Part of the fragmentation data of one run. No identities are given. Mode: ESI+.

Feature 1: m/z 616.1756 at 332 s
498.150;25
543.145;9
555.167;25
556.169;10
557.162;352
558.165;123
559.168;25
614.180;55
616.175;1000

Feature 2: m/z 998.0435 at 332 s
84.043;34
110.070;39
120.080;175
121.088;35
126.054;39
129.102;66
136.074;85
159.075;31
159.095;27
159.113;30
173.127;28
186.084;35
201.123;49
211.143;36
216.107;28
217.081;37
249.156;37
250.161;32
277.156;66
279.106;33
312.191;32
316.169;33
354.134;29
393.252;28
445.169;27
500.279;30
614.182;35
615.168;39
616.174;1000
617.179;437
618.181;142
656.173;98
672.358;27
755.401;27
928.514;33
929.004;32

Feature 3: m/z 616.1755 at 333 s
498.149;30
499.153;9
543.148;10
555.166;29
556.170;11
557.162;458
558.165;151
559.168;30
614.180;58
616.175;1000

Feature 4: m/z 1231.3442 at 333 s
498.154;36
499.150;20
542.136;21
571.180;184
572.182;78
597.153;46
598.163;26
613.175;67
614.175;29
615.167;1000
616.172;523
617.176;131
1229.349;61
1231.343;513

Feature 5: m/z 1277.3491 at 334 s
204.086;24
498.149;30
556.142;21
571.180;206
572.181;68
597.157;35
613.173;76
614.170;39
615.167;1000
615.252;22
616.172;538
617.177;169
618.184;30
1213.336;27
1229.352;65
1230.345;63
1231.342;627
1232.346;437
1233.351;179
1234.345;43

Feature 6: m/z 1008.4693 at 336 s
120.081;52
129.102;28
136.074;32
614.181;63
615.177;25
616.174;1000
617.178;419
618.182;106
634.188;23

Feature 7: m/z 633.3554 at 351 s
101.069;78
110.071;82
127.100;76
130.089;226
143.082;76
144.102;212
161.135;60
176.033;59
183.072;68
194.096;70
197.139;59
205.062;63
215.175;61
227.103;59
251.140;79
261.221;65
274.108;179
279.229;61
286.187;70
317.205;68
334.226;59
360.220;60
377.102;63
430.170;65
435.226;90
449.195;62
454.273;62
456.299;75
463.208;116
518.236;60
573.288;60
582.246;69
614.351;92
616.215;81
617.331;77
633.356;1000

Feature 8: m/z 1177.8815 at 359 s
110.071;32
120.081;37
129.100;30
136.075;40
159.095;39
159.116;27
168.032;39
170.056;26
172.076;30
184.082;26
185.092;31
197.132;25
204.085;35
215.178;41
230.114;38
301.212;28
339.270;115
349.152;31
355.264;51
357.277;1000
358.285;405
359.282;26
373.272;47
374.266;26
375.288;193
376.289;59
393.155;29
413.258;29
445.192;25
537.118;25
594.317;26
649.338;33
735.274;27
785.598;92
786.585;44
1160.463;33

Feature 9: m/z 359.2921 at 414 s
95.086;403
105.067;178
107.084;731
108.089;168
109.101;472
121.098;458
123.117;273
133.103;169
135.116;828
136.117;244
146.056;195
147.119;294
149.130;1000
150.055;372
151.109;314
159.117;292
161.131;261
162.127;187
163.147;332
164.069;529
171.117;295
172.110;220
175.147;248
177.125;406
177.161;234
181.119;165
189.161;203
191.141;185
199.148;211
203.180;221
209.157;180
221.149;224
241.193;231
259.203;259
263.199;263
359.288;530

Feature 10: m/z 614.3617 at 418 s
95.084;22
98.991;31
122.058;85
122.108;22
140.069;173
158.081;337
159.083;34
176.091;190
177.103;21
220.036;52
221.040;25
276.062;54
294.072;58
310.298;21
319.225;113
341.302;1000
342.303;185
343.311;25
542.320;91
543.328;22
560.327;134
561.331;56

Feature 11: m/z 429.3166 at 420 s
100.067;26
105.068;33
107.081;36
110.108;20
111.078;21
115.035;183
120.079;44
121.099;49
129.072;22
135.113;30
145.106;28
149.094;135
150.124;21
159.114;22
161.130;31
164.149;20
169.106;23
171.118;50
174.149;49
214.156;23
215.173;39
223.167;21
257.231;21
259.116;22
279.277;21
282.995;23
297.272;42
324.321;39
325.329;26
337.277;36
384.344;25
386.206;20
395.242;27
411.319;21
427.330;73
429.315;1000

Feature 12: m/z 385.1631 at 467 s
122.972;222
140.982;1000
142.976;280
142.999;213
148.988;161
151.004;158
153.992;478
154.998;190
157.014;243
158.994;240
161.007;233
164.997;240
166.998;466
168.977;253
168.991;208
169.014;203
170.992;234
172.987;173
174.987;520
177.019;251
181.014;195
185.010;352
186.991;162
189.005;566
191.001;452
191.033;266
197.009;164
201.010;163
204.006;178
205.013;236
209.008;574
211.026;202
213.014;191
215.018;232
218.995;175
223.024;160

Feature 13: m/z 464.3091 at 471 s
135.114;8
147.115;8
149.095;6
154.079;6
155.083;7
159.119;5
160.126;6
163.145;10
171.112;5
183.042;8
201.014;5
205.155;6
294.307;7
332.231;13
339.291;13
340.292;6
351.224;114
352.228;19
429.334;5
461.320;5
464.309;1000

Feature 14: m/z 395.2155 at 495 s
116.970;215
116.981;212
130.999;199
134.994;164
140.985;90
142.998;107
145.015;161
148.959;191
149.010;144
153.017;100
156.978;225
157.012;102
158.995;288
161.010;197
163.024;103
167.036;212
170.993;377
171.028;92
173.007;256
174.989;1000
176.984;340
177.001;329
181.048;192
184.981;92
187.021;115
189.003;922
191.001;297
195.064;143
199.025;172
203.018;378
209.081;193
217.032;126
313.164;111
347.184;125
349.189;112
367.192;168

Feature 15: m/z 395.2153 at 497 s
86.096;851
96.087;49
97.064;48
97.106;46
109.100;52
121.100;176
132.100;1000
133.103;112
135.115;105
137.130;65
143.000;66
146.995;63
149.128;80
166.995;51
170.997;64
172.984;52
173.007;92
174.986;201
175.027;58
176.983;54
178.996;73
184.929;46
184.981;74
185.009;59
187.002;82
187.029;54
189.014;160
191.003;60
191.021;67
201.037;132
217.037;51
223.093;50
247.242;110
265.251;51
273.092;51
333.175;48

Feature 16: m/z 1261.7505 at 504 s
126.053;29
138.053;53
168.064;25
186.074;333
187.079;41
204.084;610
205.088;59
366.136;1000
367.141;137
368.143;21
554.510;29
572.518;70
573.522;37

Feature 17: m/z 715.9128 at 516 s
118.086;57
126.054;265
127.057;106
135.040;51
138.052;187
144.064;150
149.096;48
162.073;51
168.065;58
182.154;49
184.071;785
186.075;235
203.019;55
204.082;430
225.048;47
248.156;47
256.274;45
261.136;67
264.266;1000
265.268;65
272.162;48
278.889;50
282.276;101
283.278;55
296.260;56
369.343;54
427.354;60
464.264;50
487.321;65
491.495;59
506.221;57
520.501;217
521.210;50
521.497;78
577.346;57
619.469;50

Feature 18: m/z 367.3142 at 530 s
76.048;44
119.083;35
121.102;39
130.063;37
133.100;43
135.114;48
161.132;40
163.147;39
170.978;41
227.125;45
316.319;37
322.308;113
325.117;45
367.314;1000

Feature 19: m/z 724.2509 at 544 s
101.070;180
184.072;35
333.035;20
337.098;22
415.102;22
627.164;30
667.194;27
668.198;32
683.225;1000
684.232;339
685.223;473
686.228;82

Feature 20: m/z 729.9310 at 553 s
126.054;248
131.088;32
138.055;45
139.055;54
144.064;285
168.063;180
179.184;36
184.073;165
186.075;474
187.081;92
204.087;837
205.091;70
228.098;35
231.209;35
252.270;120
254.281;37
264.266;1000
265.268;312
267.282;35
282.275;420
283.243;37
283.282;44
316.969;32
352.321;37
427.273;50
471.332;35
530.530;37
532.536;61
548.534;260
549.533;149
550.533;40
551.550;34
554.506;95
596.430;32
710.587;47
727.559;40

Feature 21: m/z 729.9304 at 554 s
123.118;31
124.036;30
126.054;288
127.037;76
137.056;30
138.054;151
139.056;39
144.062;201
168.066;110
184.071;218
185.075;26
186.074;354
187.086;64
204.085;548
205.090;28
252.260;27
253.270;37
258.942;27
264.265;1000
265.267;195
282.275;236
306.293;32
319.883;39
407.165;69
422.115;28
488.047;29
518.529;66
519.533;41
530.531;44
531.527;27
532.538;33
533.548;30
548.533;228
549.541;104
550.544;56
554.510;60

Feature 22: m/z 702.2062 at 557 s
167.052;137
184.073;88
223.060;339
224.062;54
225.043;211
226.039;66
266.995;46
268.978;49
281.051;122
285.006;309
286.003;77
287.007;73
297.081;118
299.058;567
300.059;121
301.054;76
303.018;238
304.013;63
341.017;150
342.010;85
342.995;45
355.068;1000
356.066;364
357.066;199
359.024;590
360.025;136
361.028;73
371.097;163
372.102;76
373.075;177
374.078;76
415.035;54
429.083;192
430.090;75
431.072;45
445.118;73

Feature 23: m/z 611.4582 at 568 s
105.029;57
109.099;43
111.081;62
123.115;56
164.068;43
193.125;48
209.132;41
211.124;48
217.204;47
219.210;49
224.996;44
240.946;46
246.149;53
260.129;48
264.783;44
266.243;41
266.996;42
268.835;50
281.164;44
301.215;70
316.200;163
330.219;57
331.218;49
332.230;63
357.274;45
369.358;99
463.357;44
556.474;59
563.378;47
564.549;45
594.449;43
595.468;126
609.336;51
609.365;54
609.450;96
611.460;1000

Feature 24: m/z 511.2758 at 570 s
99.093;48
105.070;60
142.935;1000
147.006;52
147.116;45
212.016;40
218.115;44
229.097;38
264.868;42
285.271;42
398.114;40
415.746;49
430.769;40
496.367;37

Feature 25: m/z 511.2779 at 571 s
115.962;43
123.088;38
127.094;39
135.111;38
142.937;1000
142.965;62
144.932;58
147.115;32
203.148;31
218.117;78
220.205;30
229.190;38
234.014;34
331.798;28
341.299;31
361.832;31

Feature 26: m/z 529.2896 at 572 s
124.092;52
125.076;69
142.937;1000
144.933;49
146.111;53
147.123;69
149.025;52
149.128;63
151.147;76
160.952;77
168.005;46
189.158;50
238.247;104
256.261;123
270.285;53
271.277;46
306.271;61
319.296;44
341.801;54
510.480;110
511.520;43
512.067;69

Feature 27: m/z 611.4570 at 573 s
96.990;66
107.081;54
124.992;60
137.060;60
142.930;113
147.114;69
162.908;249
164.916;78
173.026;93
189.123;77
189.166;62
202.173;63
206.200;59
210.126;60
210.164;63
219.131;68
222.117;73
225.033;56
237.142;55
242.861;144
248.113;62
263.264;89
276.131;69
283.263;96
311.249;61
318.221;161
332.227;74
369.350;74
371.358;58
395.183;74
578.429;59
593.372;66
595.467;74
609.354;127
609.443;95
611.458;1000

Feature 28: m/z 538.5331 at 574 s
93.059;32
95.085;35
110.068;25
111.113;22
119.086;33
135.116;61
142.936;28
147.067;30
149.096;28
184.069;24
205.158;25
217.154;28
221.193;35
251.194;23
254.273;29
262.243;32
266.294;23
282.272;48
283.300;29
284.272;27
300.285;85
309.105;22
316.302;24
538.528;1000

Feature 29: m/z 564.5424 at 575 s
93.070;66
121.098;73
137.098;45
151.153;40
191.107;44
193.083;62
217.199;46
221.149;46
251.142;40
264.269;39
267.268;43
275.201;44
277.204;38
281.292;53
282.281;51
309.334;68
310.309;209
327.335;41
337.140;38
451.243;46
561.384;39
564.547;1000

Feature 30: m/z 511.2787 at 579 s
91.056;21
133.105;26
142.937;1000
144.943;21
160.947;118
215.027;26
231.052;24
240.280;21
264.261;24
300.153;21
426.213;21
479.326;24

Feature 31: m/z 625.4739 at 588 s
145.062;25
231.132;23
330.212;71
331.951;31
332.227;50
393.967;60
413.972;31
457.977;31
475.987;50
477.987;69
540.003;189
541.006;51
558.017;33
559.010;21
622.024;1000
623.027;493
623.455;67
625.473;141

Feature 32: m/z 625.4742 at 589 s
231.133;25
233.151;21
245.148;36
301.175;23
329.954;21
330.215;74
331.947;42
332.230;49
351.960;51
393.969;42
413.975;22
415.967;21
455.981;31
475.986;46
477.985;87
478.991;38
540.002;125
541.009;63
558.015;41
622.023;1000
623.028;482
623.461;166
625.473;256

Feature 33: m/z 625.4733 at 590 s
187.108;21
231.135;22
245.147;40
245.933;21
257.180;31
273.141;30
287.169;22
289.937;35
330.214;224
331.218;45
331.949;23
332.226;47
351.956;27
393.965;48
413.982;28
415.967;31
455.988;26
457.976;26
475.985;47
477.984;60
478.991;35
539.997;138
541.006;23
558.007;74
622.025;1000
623.026;588
623.457;203
625.476;177

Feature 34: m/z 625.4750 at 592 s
231.136;66
232.136;21
245.152;22
259.129;22
273.145;48
287.162;55
287.944;26
330.214;320
331.219;85
332.229;37
351.962;21
393.972;61
413.974;30
455.983;33
539.998;160
541.004;82
558.016;43
559.020;33
622.026;1000
622.115;24
623.026;438
623.460;248
625.475;203

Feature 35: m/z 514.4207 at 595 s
109.060;19
109.099;32
128.073;41
129.074;23
134.017;15
142.938;128
144.937;21
148.084;19
162.140;18
166.083;21
184.093;18
190.900;15
199.064;19
208.889;25
213.170;15
219.177;22
222.148;19
233.151;14
311.129;19
496.412;23
498.414;21
511.238;16
512.522;35
514.422;1000

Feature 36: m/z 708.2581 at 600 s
142.935;22
190.908;21
203.060;26
257.115;31
276.199;21
317.201;25
333.059;53
383.080;35
385.075;26
417.128;30
417.256;23
433.114;84
435.112;28
611.179;49
651.200;123
652.201;72
653.195;61
667.232;1000
667.722;27
668.234;330
668.728;44
669.232;514
669.734;41
670.232;145
671.206;91
685.241;60
686.238;50
687.249;32
708.259;42

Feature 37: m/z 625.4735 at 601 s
189.124;62
205.121;61
219.134;67
233.147;92
234.147;24
245.933;20
261.144;24
273.149;25
275.158;59
289.938;30
291.933;21
328.194;31
330.214;113
331.218;40
331.950;46
332.229;205
333.233;43
334.247;29
347.214;22
351.950;25
393.969;43
415.968;23
455.990;28
475.989;52
476.993;21
477.987;54
540.002;122
541.000;68
558.012;49
622.025;1000
623.024;590
623.457;173
625.474;648

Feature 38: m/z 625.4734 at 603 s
165.090;24
179.102;21
189.125;35
219.134;72
220.139;23
222.124;20
233.148;167
237.108;18
259.201;33
261.144;44
273.145;21
275.158;26
289.172;24
328.199;28
330.212;116
331.222;40
332.228;175
333.239;37
334.249;18
347.214;28
364.218;65
393.966;21
394.968;22
415.968;29
416.973;17
455.991;25
457.988;18
475.993;27
477.984;52
540.002;79
541.002;52
558.011;44
622.024;793
623.027;386
623.457;140
625.475;1000

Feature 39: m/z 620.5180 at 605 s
81.073;43
125.996;46
159.114;60
167.015;43
168.002;42
261.220;66
266.928;34
284.813;33
290.924;41
293.240;39
328.207;42
329.954;38
331.953;135
351.963;107
393.965;221
395.969;37
403.356;98
413.973;135
415.971;135
425.342;37
455.986;219
457.362;71
457.977;71
475.991;197
477.985;322
478.981;67
489.389;154
490.392;108
495.992;45
540.002;1000
541.004;93
558.010;238
559.025;49
585.484;39
586.491;34
602.010;37

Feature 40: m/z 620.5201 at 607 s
95.084;43
109.101;52
125.095;104
149.131;39
177.160;47
228.974;40
245.934;45
247.998;36
289.939;52
290.926;59
293.243;72
319.260;51
328.203;45
329.952;72
331.943;99
333.947;66
351.962;51
352.946;45
371.973;44
393.967;141
403.354;201
404.356;84
413.972;130
415.972;124
434.966;41
455.984;152
457.976;66
475.988;197
477.985;291
478.980;36
489.391;136
519.427;36
540.002;1000
541.006;89
558.009;344
559.027;38

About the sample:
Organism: Mus musculus
MS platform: impact
Sample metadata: health: healthy; extract: methanol-water (1:1); material: caecum tissue; method: C18 RP-UHPLC, Bruker Maxis Impact, positive ESI
Study: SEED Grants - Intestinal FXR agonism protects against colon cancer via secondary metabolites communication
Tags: SEED Grants, Mouse, GNPS, Metabolomics
MassIVE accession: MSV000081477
